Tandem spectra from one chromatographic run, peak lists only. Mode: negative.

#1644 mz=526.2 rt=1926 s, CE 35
    Ion m/z Rel. Int. %
      462.0          45
      480.8          59
      482.9          25
      487.8          19
      489.4          61
      490.1          23
      495.5          13
      503.3          19
      504.6          35
      508.2         100
      508.9          85
      517.3          24

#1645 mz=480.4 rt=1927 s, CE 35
    Ion m/z Rel. Int. %
      279.7          14
      333.8          12
      352.1          16
      388.3          21
      434.0          36
      435.1          56
      437.2          19
      444.1          32
      454.1          29
      457.3          27
      461.9         100
      464.6          16

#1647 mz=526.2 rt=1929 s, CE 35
    Ion m/z Rel. Int. %
      416.1          31
      439.9          18
      463.1          27
      480.0          28
      486.9          72
      508.4          15
      509.1          51
      517.1         100
      518.2          81

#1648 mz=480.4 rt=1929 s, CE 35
    Ion m/z Rel. Int. %
      286.8          52
      308.1          71
      334.2          36
      344.2          25
      408.8          54
      412.8          73
      418.4          52
      433.6          48
      434.8          44
      436.0         100
      452.6          92
      462.1          76
      463.0          75
      465.7          81

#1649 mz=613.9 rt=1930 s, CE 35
    Ion m/z Rel. Int. %
      495.8          20
      521.2          97
      552.4         100
      567.7          77
      578.9          43
      590.2          51
      593.1          26
      595.9          49
      613.6          26

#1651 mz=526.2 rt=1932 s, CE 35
    Ion m/z Rel. Int. %
      289.0          41
      312.0          56
      437.2          23
      452.2          27
      457.7          29
      469.0         100
      474.5          41
      479.7          31
      480.9          58
      481.7          15
      483.0          66
      503.8          51
      507.8          43
      509.1          39

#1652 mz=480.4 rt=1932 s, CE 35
    Ion m/z Rel. Int. %
      281.2          45
      331.0          44
      334.2          16
      384.3          42
      389.5          78
      418.9         100
      421.4          45
      433.9          58
      434.7          48
      436.1          35
      452.0          18
      461.9          83
      462.8          32
      472.5          50

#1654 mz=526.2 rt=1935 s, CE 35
    Ion m/z Rel. Int. %
      323.5          65
      427.8          29
      433.8          51
      458.9          21
      480.0         100
      494.3          59
      507.6          39
      511.8          29
      518.8          79

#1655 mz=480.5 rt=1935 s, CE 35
    Ion m/z Rel. Int. %
      168.9           9
      337.1          25
      366.3          11
      387.9          35
      393.0          29
      406.8          24
      409.1          19
      412.0          30
      413.0          19
      433.8         100
      435.0          38
      436.0          21
      436.9          47
      443.8          34
      456.8          31
      461.9          30
      462.8          55
      470.9          12
      471.9          81

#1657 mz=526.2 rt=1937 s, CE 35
    Ion m/z Rel. Int. %
      211.8          15
      423.1          37
      436.8          37
      459.2          12
      470.0          17
      480.2          11
      485.0          49
      489.9          22
      501.1          38
      502.7         100
      504.9          25
      507.9          19

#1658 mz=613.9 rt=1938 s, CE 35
    Ion m/z Rel. Int. %
      371.8          13
      443.8          11
      516.4          16
      554.3          19
      555.7          33
      569.9          62
      595.7         100
      598.9          19
      604.1          35
      605.6          33

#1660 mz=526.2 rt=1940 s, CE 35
    Ion m/z Rel. Int. %
      327.7          18
      412.4          14
      464.9          13
      479.8          54
      481.7          40
      483.2          13
      502.8          77
      504.1          10
      507.9         100

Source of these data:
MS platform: LTQ-FT (Thermo Fisher Scientific)
Sample: blank or medium control
Dataset: LC-MS analysis of parsley
